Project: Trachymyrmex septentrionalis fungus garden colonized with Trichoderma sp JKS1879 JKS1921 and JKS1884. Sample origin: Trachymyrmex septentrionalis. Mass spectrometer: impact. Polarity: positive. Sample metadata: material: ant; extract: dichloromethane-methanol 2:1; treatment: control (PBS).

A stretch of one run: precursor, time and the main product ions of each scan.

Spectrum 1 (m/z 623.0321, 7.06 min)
  204.9731   4
  287.9475   4
  289.9414   7
  290.9243   5
  291.9382   4
  311.9514   4
  331.9531   10
  351.9613   6
  353.9539   5
  393.9698   25
  413.9773   18
  415.9699   12
  455.9860   16
  457.9823   7
  475.9906   23
  477.9896   47
  478.9841   7
  540.0070   100
  541.0066   12
  558.0152   33
  559.0219   4
  623.0317   99

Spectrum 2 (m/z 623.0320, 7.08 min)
  287.9474   5
  289.9422   8
  290.9255   6
  331.9537   14
  333.9487   5
  351.9585   11
  352.9433   4
  353.9559   6
  373.9611   5
  393.9704   24
  413.9778   16
  415.9722   15
  455.9845   20
  457.9821   7
  475.9944   25
  477.9892   44
  478.9848   6
  540.0048   100
  541.0072   14
  558.0159   33
  559.0223   5
  623.0323   93

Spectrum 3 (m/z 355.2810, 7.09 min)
  100.1190   4
  338.3761   100
  339.3808   21
  340.3871   2
  355.2806   6

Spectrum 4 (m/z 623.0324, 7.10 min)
  269.9370   5
  289.9419   10
  290.9261   5
  291.9413   6
  331.9532   12
  333.9488   4
  351.9601   9
  353.9579   5
  373.9625   6
  393.9692   25
  413.9769   16
  415.9710   15
  455.9874   21
  457.9845   7
  475.9931   22
  477.9889   41
  478.9875   4
  540.0065   100
  541.0095   11
  558.0168   38
  559.0189   5
  623.0319   84

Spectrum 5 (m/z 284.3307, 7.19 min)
  110.0746   5
  173.0759   7
  201.0307   4
  209.1292   7
  219.2106   4
  243.1394   4
  245.1601   5
  250.2539   4
  282.2775   73
  284.3289   100

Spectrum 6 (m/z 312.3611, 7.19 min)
  107.0854   4
  109.0719   2
  109.1066   2
  133.0416   2
  140.0760   3
  143.0860   2
  145.0554   2
  146.1135   2
  171.0423   2
  173.0934   2
  180.1807   2
  254.2792   3
  296.2956   2
  296.3212   2
  310.3159   2
  310.3423   11
  312.3642   100

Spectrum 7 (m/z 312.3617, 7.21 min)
  95.0898   2
  135.0504   10
  135.1219   4
  136.1238   2
  137.0450   3
  144.0997   3
  145.1045   4
  149.1219   2
  161.0993   12
  177.0535   2
  183.0692   2
  183.1189   2
  193.1929   2
  225.0612   2
  230.1443   2
  272.2391   2
  310.3511   5
  312.3625   100

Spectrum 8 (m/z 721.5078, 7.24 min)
  141.0739   1
  164.9263   1
  184.0738   11
  185.0794   2
  189.1060   1
  189.1679   1
  203.0673   1
  204.0874   2
  210.1197   1
  283.0753   1
  284.0630   1
  293.2056   1
  307.1190   1
  312.3009   1
  318.1541   2
  429.7220   1
  466.2162   1
  577.5286   2
  599.5111   2
  656.4637   1
  663.6014   1
  721.5082   100

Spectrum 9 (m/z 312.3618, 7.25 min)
  107.0563   4
  119.0933   4
  135.0330   4
  135.0489   3
  161.0795   3
  161.0993   13
  162.1108   4
  177.1337   5
  188.0061   3
  209.1906   4
  220.9146   3
  230.1368   5
  237.1105   3
  240.0972   3
  266.2867   4
  267.2918   4
  310.3490   8
  312.3611   100

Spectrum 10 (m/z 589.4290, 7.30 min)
  589.4279   100

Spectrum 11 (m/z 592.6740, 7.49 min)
  99.0507   1
  106.9705   1
  135.0058   1
  158.0684   1
  184.0736   1
  200.1253   1
  261.2264   1
  284.3360   2
  310.2982   1
  312.3654   1
  330.1942   1
  340.3951   2
  562.5750   1
  576.6513   2
  590.6568   1
  592.6745   100

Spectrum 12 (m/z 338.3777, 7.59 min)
  163.0381   2
  184.0624   3
  191.1640   2
  202.1052   6
  336.1991   2
  336.3568   4
  338.3763   100

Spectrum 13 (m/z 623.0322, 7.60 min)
  269.9372   8
  289.9437   9
  290.9285   6
  311.9499   5
  329.9568   6
  331.9520   13
  333.9500   6
  351.9584   6
  393.9702   27
  395.9622   6
  413.9761   15
  415.9705   12
  455.9861   21
  457.9814   7
  475.9936   26
  477.9897   41
  478.9886   6
  481.4235   7
  540.0058   100
  541.0103   11
  558.0172   33
  623.0328   95

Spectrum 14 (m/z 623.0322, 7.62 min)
  204.9764   4
  289.9458   8
  291.9394   4
  329.9597   4
  331.9524   13
  333.9492   6
  351.9592   9
  353.9571   5
  391.9724   5
  393.9691   24
  413.9757   14
  415.9710   15
  455.9846   18
  457.9817   6
  475.9915   22
  477.9891   43
  478.9870   5
  540.0046   100
  541.0090   10
  558.0175   34
  620.7067   4
  623.0322   92

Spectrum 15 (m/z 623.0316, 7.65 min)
  289.9436   9
  290.9282   5
  331.9544   12
  333.9508   4
  351.9595   12
  352.9453   5
  353.9578   4
  373.9641   6
  393.9690   27
  395.9655   5
  413.9777   18
  415.9720   15
  455.9873   22
  457.9827   6
  475.9951   24
  477.9891   36
  540.0060   100
  541.0093   14
  558.0166   31
  559.0214   5
  620.7001   5
  623.0315   80

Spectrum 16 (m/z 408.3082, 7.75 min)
  108.0429   7
  128.1130   6
  145.0682   11
  149.1420   5
  171.0824   6
  173.0975   94
  175.1152   22
  189.0941   5
  191.1084   100
  203.1068   5
  213.1315   7
  215.1469   9
  217.1142   5
  221.0411   5
  237.1773   5
  248.1613   5
  250.1772   19
  266.1337   5
  269.2200   5
  281.1891   6
  349.3063   7
  393.3081   9

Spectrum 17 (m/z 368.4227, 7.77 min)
  95.0563   2
  95.0933   3
  124.9978   2
  149.1330   1
  160.1099   1
  164.0313   1
  172.2048   2
  173.1373   2
  184.0728   4
  200.2396   18
  246.1201   1
  256.3044   4
  265.2354   2
  306.3174   1
  323.3244   2
  327.2293   1
  336.3280   1
  340.3483   2
  352.3871   2
  366.3359   2
  366.4117   5
  368.4234   100

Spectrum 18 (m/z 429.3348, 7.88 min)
  95.0927   39
  107.0906   27
  109.1046   30
  119.0879   30
  121.1042   29
  131.0891   31
  133.1064   35
  135.1220   44
  145.1050   49
  147.1203   47
  149.1384   37
  159.1207   34
  161.0977   57
  173.0983   59
  175.1125   55
  187.1134   25
  191.1075   100
  199.1501   33
  201.1649   26
  393.3134   37
  411.3239   36
  429.3321   35

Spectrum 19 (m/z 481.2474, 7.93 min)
  95.0873   10
  96.0957   11
  113.0666   9
  121.0263   9
  125.0666   9
  147.0834   9
  155.1413   13
  181.0845   10
  198.2213   10
  228.2730   33
  256.2968   23
  257.3078   18
  271.3365   9
  284.3300   44
  285.3346   18
  332.3297   9
  357.3889   10
  368.8119   11
  371.7988   13
  375.3016   11
  478.5411   22
  481.2455   100

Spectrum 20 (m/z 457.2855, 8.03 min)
  151.0781   2
  173.1623   2
  289.1022   23
  290.0996   4
  345.1582   86
  346.1624   15
  401.2234   100
  402.2245   31
  403.2354   3

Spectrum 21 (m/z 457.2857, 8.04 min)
  141.0205   3
  145.0493   3
  145.0703   4
  151.0831   5
  177.0879   3
  184.0734   3
  201.2377   3
  252.1266   3
  289.1017   26
  290.1007   9
  313.2855   3
  345.1612   100
  346.1657   10
  401.2209   87
  402.2319   18
  403.2231   4
  411.2703   4
  422.4105   3
  454.5280   5

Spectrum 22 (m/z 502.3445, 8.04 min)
  123.1290   6
  184.8910   8
  190.0352   22
  191.0478   6
  192.0502   6
  204.0398   6
  207.0654   5
  219.0781   5
  289.0998   9
  318.1517   6
  345.1618   38
  401.2193   100
  402.2257   40
  403.1976   6
  441.2570   6
  457.2943   10
  458.2953   6
  472.3788   6
  474.3511   9
  484.3509   29
  485.3416   12
  500.5174   9

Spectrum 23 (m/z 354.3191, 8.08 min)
  113.0796   6
  117.0786   19
  147.1199   5
  158.0404   6
  166.1644   11
  184.0520   6
  184.0758   10
  206.1907   11
  208.2065   5
  245.1322   7
  245.2208   6
  254.2865   5
  282.3199   5
  294.3026   6
  296.3295   6
  312.3007   6
  314.2979   6
  336.3152   8
  338.3302   7
  352.2240   5
  352.3471   11
  352.3928   100

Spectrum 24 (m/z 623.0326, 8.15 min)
  289.9429   6
  291.9350   4
  331.9551   9
  351.9612   10
  353.9556   5
  373.9632   4
  393.9709   22
  395.9675   6
  413.9770   14
  415.9703   15
  455.9877   20
  457.9822   8
  475.9948   21
  477.9876   36
  478.9827   4
  540.0052   91
  541.0067   10
  542.0096   4
  558.0164   32
  559.0154   5
  620.7060   15
  623.0314   100

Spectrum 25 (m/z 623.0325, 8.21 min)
  289.9424   5
  329.9564   4
  331.9546   12
  349.9647   4
  351.9600   7
  353.9505   4
  393.9709   20
  413.9760   12
  415.9730   15
  455.9859   16
  457.9834   5
  475.9919   25
  477.9893   36
  478.9899   4
  540.0053   92
  541.0098   9
  558.0169   28
  559.0151   4
  620.7048   12
  623.0320   100

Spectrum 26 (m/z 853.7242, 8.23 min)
  135.1194   4
  165.1743   2
  239.2338   3
  263.2341   2
  283.0192   4
  340.3921   100
  341.3972   17
  353.1247   2
  537.3069   3
  551.4984   8
  552.4988   2
  573.4825   3
  575.5013   17
  576.5025   8
  587.3670   2
  597.4247   3
  597.4808   9
  598.4979   4
  599.5000   4
  727.4321   2
  729.4624   3
  853.7271   59

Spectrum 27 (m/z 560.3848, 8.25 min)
  197.0381   3
  215.0490   3
  291.0776   13
  347.1392   41
  348.1401   6
  349.1445   2
  403.2022   100
  404.2049   27
  405.2065   5
  459.2626   41
  460.2657   10
  461.2725   3
  515.3267   17
  516.3272   11

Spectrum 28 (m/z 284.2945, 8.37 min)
  102.0937   5
  107.0505   11
  111.1199   5
  112.0896   4
  112.1115   5
  121.1120   4
  133.0674   9
  147.0826   6
  149.0973   5
  201.2045   4
  226.2480   5
  244.1030   5
  264.2811   5
  266.2830   5
  269.2405   4
  282.3163   4
  284.2936   100

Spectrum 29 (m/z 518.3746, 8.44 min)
  249.0682   6
  305.1301   28
  306.1339   5
  361.1925   100
  362.1961   23
  363.1953   2
  417.2545   39
  418.2578   11
  473.3167   12
  474.3201   3

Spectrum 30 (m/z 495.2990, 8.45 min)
  115.1301   1
  130.0572   1
  240.2720   1
  242.2806   1
  256.3006   1
  268.2937   1
  296.3280   1
  492.5598   1
  493.5468   1
  495.2985   100

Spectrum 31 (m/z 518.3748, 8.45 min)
  249.0707   6
  305.1301   31
  306.1332   3
  361.1907   100
  362.1942   17
  417.2549   31
  418.2578   11
  473.3170   12
  474.3203   4

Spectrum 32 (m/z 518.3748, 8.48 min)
  249.0661   6
  270.3140   5
  305.1287   35
  306.1381   4
  361.1907   100
  362.1927   29
  363.2095   4
  404.1992   3
  417.2519   28
  418.2579   8
  473.3178   11
  474.3275   4

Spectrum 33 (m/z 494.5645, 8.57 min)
  126.1028   1
  130.0587   2
  147.0752   1
  151.1518   2
  182.1050   1
  186.2243   2
  198.1843   2
  228.2811   1
  240.2695   5
  241.2763   2
  242.2840   2
  243.2911   1
  256.3072   2
  268.3036   3
  269.3040   3
  270.3129   3
  284.3290   2
  354.4077   1
  362.2448   2
  476.5072   2
  492.5445   6
  494.5633   100

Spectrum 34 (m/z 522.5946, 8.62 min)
  99.0878   1
  184.0728   3
  192.1941   1
  219.1087   1
  239.2340   2
  240.2377   4
  256.3018   2
  267.2687   2
  268.2978   4
  270.3155   11
  271.3206   6
  272.2962   2
  284.3322   3
  296.3273   4
  298.3413   2
  328.3562   5
  352.3940   1
  519.1915   1
  519.5872   1
  520.5134   2
  520.5770   7
  522.5953   100

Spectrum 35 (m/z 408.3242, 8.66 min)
  95.0895   5
  98.1047   7
  114.0945   5
  131.0878   7
  173.1269   5
  179.0835   5
  188.1089   12
  189.1225   6
  282.3143   24
  284.3148   7
  326.2830   6
  338.3757   10
  350.2886   15
  351.2902   5
  352.3906   8
  364.3970   5
  366.3237   12
  390.2971   7
  392.4253   6
  393.3081   6
  394.4413   14
  408.3211   100

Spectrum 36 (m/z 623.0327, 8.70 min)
  289.9422   10
  290.9253   4
  329.9588   4
  331.9531   9
  333.9461   5
  349.9630   4
  351.9597   8
  373.9627   4
  393.9699   24
  395.9627   6
  413.9744   14
  415.9747   11
  455.9856   18
  457.9820   8
  475.9922   25
  477.9891   36
  540.0043   100
  541.0098   13
  558.0170   31
  559.0146   4
  620.7047   38
  623.0332   89

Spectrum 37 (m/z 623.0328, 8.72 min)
  269.9366   4
  289.9436   11
  290.9258   4
  291.9402   4
  309.9523   5
  331.9538   12
  351.9596   8
  353.9570   6
  373.9633   5
  393.9700   24
  395.9648   5
  413.9764   15
  415.9738   16
  455.9873   25
  457.9840   6
  475.9929   23
  477.9891   38
  540.0062   100
  541.0108   13
  558.0161   32
  620.7054   43
  623.0336   92

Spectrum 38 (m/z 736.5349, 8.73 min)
  144.1057   2
  158.1193   3
  164.0115   3
  184.0717   6
  199.1098   3
  201.1643   2
  236.1427   5
  239.2336   2
  283.1835   2
  335.2581   2
  354.4105   3
  355.1916   3
  474.3804   15
  475.3769   6
  500.3946   5
  575.5037   2
  597.4791   7
  598.4937   3
  695.4639   2
  733.4868   2
  734.5945   3
  736.5350   100

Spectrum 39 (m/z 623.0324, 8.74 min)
  269.9398   5
  289.9460   4
  291.9386   4
  329.9576   4
  331.9530   9
  351.9606   7
  353.9529   4
  391.9715   3
  393.9692   18
  413.9766   16
  415.9735   11
  455.9862   14
  457.9860   4
  475.9948   22
  477.9898   38
  478.9898   5
  540.0059   100
  541.0072   12
  558.0188   24
  559.0228   4
  620.7065   38
  623.0322   86

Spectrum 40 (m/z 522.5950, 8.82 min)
  111.1227   1
  167.0609   2
  184.0718   2
  240.2272   2
  256.3049   2
  267.2667   3
  268.2980   11
  270.3177   11
  271.3154   3
  273.3071   2
  282.2771   2
  282.3171   2
  284.3322   2
  296.3285   7
  328.3578   4
  356.3905   2
  365.1706   2
  506.5658   2
  507.5762   2
  519.5728   2
  520.5804   11
  522.5945   100

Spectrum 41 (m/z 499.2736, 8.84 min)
  97.0865   2
  98.1021   3
  105.0754   3
  137.1360   2
  144.1345   2
  164.1567   2
  190.0255   2
  191.0850   2
  206.1921   5
  244.2648   4
  268.3045   4
  269.3055   4
  296.3354   5
  338.3780   2
  343.3326   3
  361.2031   2
  438.4147   2
  496.3191   3
  496.5696   15
  497.2813   2
  497.5663   5
  499.2742   100

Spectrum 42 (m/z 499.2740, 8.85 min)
  107.0856   4
  156.0132   4
  178.0457   3
  187.1022   3
  190.0348   4
  191.1140   3
  206.1883   7
  235.0266   3
  240.2297   3
  268.3063   17
  282.3193   3
  296.3244   4
  300.3262   8
  309.1024   3
  325.3753   4
  326.3430   3
  465.4090   3
  480.5479   3
  496.5488   26
  497.3723   6
  497.5680   9
  499.2738   100

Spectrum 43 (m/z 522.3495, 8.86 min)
  146.1150   15
  184.0759   23
  229.1491   15
  239.2342   44
  240.2435   18
  267.2697   41
  268.3016   40
  269.3002   15
  270.3175   82
  271.3189   33
  284.3290   44
  296.3340   37
  307.1066   18
  309.1107   29
  310.1033   15
  328.3588   27
  329.3579   15
  341.3897   21
  506.4577   15
  506.5571   23
  507.5605   21
  520.5845   100

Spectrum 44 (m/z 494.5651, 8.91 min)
  96.0964   3
  109.1080   4
  135.1236   2
  159.1184   2
  226.8931   2
  240.2638   2
  242.2796   3
  245.0364   2
  253.0423   5
  268.3011   5
  270.3171   4
  271.0609   2
  284.3288   4
  296.3258   3
  309.1059   3
  354.4107   3
  365.1731   4
  366.1686   2
  408.7847   2
  479.5357   2
  492.5510   4
  494.5621   100

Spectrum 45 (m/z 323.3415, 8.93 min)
  137.1008   5
  194.2018   5
  219.0701   5
  242.1081   5
  264.2369   5
  279.0842   6
  280.0976   5
  282.1487   5
  282.3160   9
  321.3245   5
  323.3393   100

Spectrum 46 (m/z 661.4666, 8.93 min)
  105.0757   4
  109.1046   3
  173.1146   4
  195.1007   3
  206.1919   100
  207.1937   10
  208.2011   4
  211.1880   3
  234.2202   7
  336.3237   3
  383.2392   4
  405.2208   9
  406.2308   3
  439.1994   3
  467.3842   6
  468.3621   3
  489.3512   11
  490.3537   6
  500.4818   30
  501.4867   6
  551.3317   3
  661.4646   39

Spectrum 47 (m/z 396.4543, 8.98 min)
  106.0697   2
  134.1005   22
  135.1066   3
  144.1764   2
  282.3148   3
  284.3290   2
  323.2541   3
  338.3736   5
  352.3573   2
  394.3443   100
  396.4540   51

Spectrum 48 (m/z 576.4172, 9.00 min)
  123.0834   6
  239.2343   8
  251.0456   16
  256.3011   6
  270.3136   13
  284.3355   10
  307.1068   37
  308.1120   16
  323.3274   12
  324.3690   10
  326.3795   18
  363.1323   12
  363.1701   100
  364.1770   30
  365.1750   7
  419.2342   49
  420.2407   13
  459.4342   8
  475.3046   14
  476.2910   6
  573.4731   7
  574.5744   6

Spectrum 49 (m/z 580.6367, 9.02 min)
  267.2653   4
  268.2991   5
  282.2742   7
  282.3086   3
  284.3300   5
  295.2928   4
  296.3309   9
  298.3126   4
  300.3214   15
  301.3264   6
  323.3374   4
  324.2875   5
  324.3658   6
  325.3708   4
  326.3842   4
  338.3786   5
  352.3916   8
  353.3951   4
  562.6331   5
  563.6409   4
  578.6314   100
  580.6362   84

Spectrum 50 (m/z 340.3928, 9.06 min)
  96.0928   1
  97.1066   1
  100.0802   2
  107.0895   1
  109.1074   1
  110.1018   1
  123.1235   1
  130.1146   1
  184.0759   1
  256.2681   2
  270.2775   1
  300.2873   2
  320.3308   7
  321.3424   1
  338.3416   35
  340.3923   100

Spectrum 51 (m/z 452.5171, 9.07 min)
  97.1084   1
  121.1033   1
  187.0374   1
  200.2371   4
  201.2426   1
  228.2704   1
  241.1655   1
  282.3144   3
  284.3329   3
  299.3062   1
  300.3265   34
  301.3292   3
  324.2287   1
  326.3490   1
  336.7982   1
  366.4073   1
  452.5168   100

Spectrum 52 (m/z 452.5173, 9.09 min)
  187.0379   1
  200.2410   2
  257.3047   1
  282.3174   5
  283.3207   1
  284.3171   1
  284.3329   1
  300.2562   1
  300.3245   39
  301.3266   4
  326.3820   1
  340.3872   2
  452.5174   100

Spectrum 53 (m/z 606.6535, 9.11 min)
  109.1058   1
  267.2683   4
  268.2721   1
  270.3141   2
  282.3109   1
  284.3329   2
  296.3014   1
  296.3317   7
  323.3326   4
  324.3523   1
  326.3733   1
  340.3990   2
  341.3896   1
  352.3915   8
  356.3905   2
  503.3193   1
  590.6414   2
  590.6771   2
  591.6555   2
  604.6224   2
  604.6655   3
  606.6534   100

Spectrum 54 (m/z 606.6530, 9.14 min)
  147.1195   1
  267.2695   6
  268.2649   2
  277.2154   2
  284.2959   1
  296.3295   8
  297.3307   2
  298.3063   1
  300.3248   2
  323.3292   6
  324.3239   3
  324.3557   2
  326.3758   2
  340.3985   1
  350.3790   1
  352.3927   5
  353.3961   2
  356.3956   1
  552.6133   1
  590.6693   7
  604.6589   4
  606.6553   100

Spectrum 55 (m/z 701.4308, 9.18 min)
  98.9889   1
  109.1097   1
  167.1429   1
  167.9927   1
  180.8544   1
  184.0727   2
  189.1659   1
  203.1309   1
  210.2197   1
  228.2344   1
  266.2534   1
  267.1754   1
  284.2982   1
  355.0374   1
  355.0665   1
  508.5862   1
  516.1394   1
  533.4266   1
  683.5071   1
  685.7134   1
  699.4266   1
  701.4299   100

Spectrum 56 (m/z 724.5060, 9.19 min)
  206.1914   100
  207.1931   17
  234.2218   22
  439.2034   7
  493.2503   8
  495.2629   11
  511.2607   19
  512.2606   9
  544.5046   15
  549.3107   20
  550.3208   7
  551.3203   5
  567.3220   25
  568.3291   11
  605.3745   24
  606.3807   8
  623.3868   21
  624.3855   7
  661.4402   20
  662.4385   8
  679.4483   23
  680.4405   5

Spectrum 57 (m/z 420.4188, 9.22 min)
  97.0695   8
  100.0805   14
  109.1071   14
  110.1052   15
  112.0810   12
  135.1219   18
  168.1418   13
  284.2981   10
  298.3099   9
  334.3444   23
  336.3237   62
  337.3297   20
  338.3375   19
  348.3585   16
  352.3552   33
  353.3580   13
  360.3676   19
  362.3759   22
  364.3541   41
  365.3615   14
  388.3896   8
  420.4198   100

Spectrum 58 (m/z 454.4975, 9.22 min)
  187.0397   3
  200.2383   3
  282.3180   5
  284.3308   3
  300.3247   100
  301.3291   20
  452.5180   72

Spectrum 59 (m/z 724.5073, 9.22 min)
  206.1898   100
  207.1938   22
  234.2261   13
  263.2357   11
  335.2590   24
  337.2712   20
  493.2553   16
  496.2636   8
  511.2555   23
  529.2770   10
  544.5067   25
  549.3172   29
  550.3210   11
  551.3276   17
  567.3155   16
  605.3749   41
  623.3785   25
  661.4374   53
  662.4432   16
  679.4439   26
  680.4758   9
  685.4392   19

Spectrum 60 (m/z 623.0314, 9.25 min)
  245.9376   4
  269.9368   5
  289.9422   5
  292.9287   4
  331.9529   11
  351.9594   14
  353.9570   5
  393.9697   20
  395.9601   4
  413.9763   9
  415.9718   19
  455.9862   15
  457.9865   5
  475.9900   27
  477.9910   36
  478.9813   5
  540.0050   98
  541.0082   9
  558.0164   30
  559.0164   5
  620.7059   100
  623.0327   80

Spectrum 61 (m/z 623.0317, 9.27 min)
  245.9365   5
  247.9344   4
  289.9426   6
  290.9269   7
  331.9549   10
  351.9569   8
  353.9576   5
  393.9699   21
  413.9745   18
  415.9720   13
  455.9883   18
  457.9753   6
  475.9937   20
  477.9871   33
  478.9900   5
  540.0035   81
  541.0055   9
  558.0147   40
  559.0214   6
  604.6344   6
  620.7055   100
  623.0299   82

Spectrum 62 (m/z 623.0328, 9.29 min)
  289.9441   9
  291.9397   6
  311.9464   4
  329.9611   7
  331.9528   10
  333.9516   5
  351.9595   8
  353.9570   7
  393.9722   23
  395.9656   7
  413.9757   17
  415.9709   14
  455.9870   20
  457.9854   7
  475.9925   23
  477.9905   39
  478.9947   5
  540.0061   100
  541.0118   12
  558.0147   32
  620.7078   82
  623.0306   75

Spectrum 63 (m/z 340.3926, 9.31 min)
  96.0857   1
  111.0874   1
  155.1467   1
  159.0244   1
  161.0874   1
  195.0590   1
  213.1118   1
  239.2488   1
  255.2377   1
  294.3162   1
  296.3254   1
  320.3153   1
  321.3369   1
  322.3567   1
  338.3387   31
  340.3932   100
